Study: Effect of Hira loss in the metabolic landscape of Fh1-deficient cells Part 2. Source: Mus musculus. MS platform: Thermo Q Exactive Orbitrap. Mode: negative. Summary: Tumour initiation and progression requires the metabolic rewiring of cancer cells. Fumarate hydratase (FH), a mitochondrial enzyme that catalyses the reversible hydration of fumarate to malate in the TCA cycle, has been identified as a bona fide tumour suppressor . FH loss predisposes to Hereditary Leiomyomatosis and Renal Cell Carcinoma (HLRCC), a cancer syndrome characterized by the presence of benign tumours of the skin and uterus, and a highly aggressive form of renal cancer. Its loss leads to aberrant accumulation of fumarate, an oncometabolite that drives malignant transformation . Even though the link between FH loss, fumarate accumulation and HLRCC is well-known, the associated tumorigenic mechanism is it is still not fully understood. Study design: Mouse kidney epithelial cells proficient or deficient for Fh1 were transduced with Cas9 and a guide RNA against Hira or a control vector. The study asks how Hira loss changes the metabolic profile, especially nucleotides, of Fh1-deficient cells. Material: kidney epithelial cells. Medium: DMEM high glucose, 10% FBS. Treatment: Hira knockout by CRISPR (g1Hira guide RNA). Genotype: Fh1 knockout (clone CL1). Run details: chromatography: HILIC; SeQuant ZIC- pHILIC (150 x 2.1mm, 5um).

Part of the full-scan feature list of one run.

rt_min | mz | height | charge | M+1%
4.40 | 155.010 | 4.1e6 | - | -
4.40 | 111.020 | 3.4e6 | 1 | 5
4.40 | 87.045 | 1.5e6 | - | -
4.46 | 89.025 | 4.5e6 | - | -
4.48 | 93.035 | 1.8e6 | - | -
4.50 | 143.108 | 2.4e6 | - | -
4.52 | 111.020 | 2.2e6 | - | -
4.54 | 115.077 | 3.1e6 | - | -
4.61 | 91.022 | 2.7e6 | - | -
4.63 | 115.004 | 2.7e6 | 1 | 5
4.63 | 93.035 | 2.0e6 | - | -
4.67 | 187.072 | 2.3e6 | - | -
4.69 | 129.092 | 1.3e6 | - | -
4.69 | 147.049 | 1.3e6 | - | -
4.73 | 116.035 | 1.2e6 | 1 | 6
4.75 | 146.046 | 2.1e7 | 1 | 0
4.84 | 148.044 | 2.2e7 | - | -
4.84 | 101.061 | 8.1e6 | - | -
4.84 | 115.077 | 2.9e6 | - | -
4.92 | 189.040 | 1.6e6 | 1 | 7
4.94 | 148.044 | 3.2e7 | 1 | 0
4.94 | 149.047 | 1.7e6 | 1 | 6
4.94 | 203.067 | 1.5e6 | 1 | 8
4.94 | 192.034 | 1.3e6 | 1 | 7
4.96 | 169.098 | 2.2e6 | 1 | 9
4.98 | 93.035 | 1.8e6 | - | -
5.23 | 170.997 | 1.3e6 | 1 | 4
5.28 | 203.083 | 2.1e7 | 1 | 12
5.28 | 414.171 | 2.6e6 | 1 | 21
5.28 | 429.155 | 1.3e6 | 1 | 26
5.28 | 407.173 | 1.2e6 | 1 | 25
5.38 | 101.061 | 8.1e6 | - | -
5.42 | 89.025 | 2.5e6 | - | -
5.49 | 115.077 | 2.9e6 | - | -
5.53 | 101.061 | 8.0e6 | - | -
5.53 | 93.035 | 1.8e6 | - | -
5.59 | 91.022 | 2.5e6 | - | -
5.59 | 89.025 | 2.3e6 | - | -
5.59 | 157.025 | 1.4e6 | - | -
5.65 | 151.026 | 3.8e6 | - | -
5.70 | 101.061 | 7.7e6 | - | -
5.74 | 93.035 | 1.8e6 | - | -
5.76 | 89.025 | 2.2e6 | - | -
5.82 | 243.062 | 1.5e6 | 1 | 10
5.91 | 89.025 | 2.2e6 | - | -
6.01 | 237.125 | 4.6e6 | 1 | 13
6.05 | 101.061 | 8.0e6 | - | -
6.07 | 116.072 | 3.3e7 | 1 | 6
6.07 | 115.077 | 2.9e6 | 1 | 3
6.07 | 93.035 | 1.8e6 | - | -
6.10 | 94.981 | 1.6e6 | - | -
6.16 | 124.122 | 7.5e6 | 1 | 6
6.20 | 166.054 | 7.0e6 | - | -
6.28 | 151.061 | 3.0e6 | - | -
6.30 | 89.025 | 1.9e6 | - | -
6.39 | 101.061 | 8.1e6 | - | -
6.39 | 151.061 | 4.4e6 | 1 | 5
6.58 | 80.917 | 1.4e6 | - | -
6.60 | 114.056 | 5.4e6 | 1 | 5
6.62 | 78.919 | 1.3e6 | - | -
6.64 | 91.022 | 2.4e6 | - | -
6.79 | 101.061 | 8.0e6 | - | -
6.79 | 135.030 | 4.8e6 | 1 | 4
6.79 | 91.022 | 2.4e6 | - | -
6.98 | 101.061 | 7.8e6 | - | -
7.02 | 91.022 | 2.4e6 | - | -
7.13 | 258.982 | 1.9e6 | 1 | 6
7.25 | 89.025 | 2.3e6 | - | -
7.25 | 134.895 | 1.9e6 | - | -
7.35 | 93.035 | 1.5e6 | - | -
7.40 | 367.106 | 4.5e6 | - | -
7.40 | 366.109 | 1.2e6 | - | -
7.42 | 96.970 | 1.0e7 | - | -
7.42 | 89.025 | 3.0e6 | - | -
7.46 | 179.056 | 5.1e6 | 1 | 9
7.46 | 212.024 | 1.5e6 | - | -
7.48 | 215.033 | 1.5e8 | 1 | 7
7.50 | 91.022 | 1.7e6 | - | -
7.52 | 96.970 | 1.3e7 | - | -
7.54 | 93.035 | 1.3e6 | - | -
7.58 | 238.025 | 1.4e6 | 1 | 12
7.64 | 180.067 | 2.7e7 | 1 | 9
7.66 | 246.057 | 8.5e6 | 1 | 8
7.66 | 92.928 | 1.5e6 | - | -
7.69 | 115.077 | 2.0e6 | - | -
7.73 | 96.970 | 1.7e7 | - | -
7.73 | 216.043 | 5.6e6 | - | -
7.73 | 169.098 | 3.1e6 | 1 | 8
7.73 | 218.040 | 2.0e6 | - | -
7.75 | 94.925 | 1.3e6 | - | -
7.77 | 135.030 | 4.3e6 | - | -
7.81 | 92.928 | 1.7e6 | - | -
7.87 | 157.037 | 9.3e6 | 1 | 5
7.87 | 193.013 | 1.3e6 | 1 | 5
7.98 | 89.024 | 2.2e6 | - | -
8.06 | 96.970 | 2.0e7 | - | -
8.27 | 96.970 | 2.0e7 | - | -
8.38 | 96.970 | 2.1e7 | 1 | 1
8.38 | 128.035 | 1.3e7 | 1 | 5
8.38 | 117.019 | 5.0e6 | 1 | 4
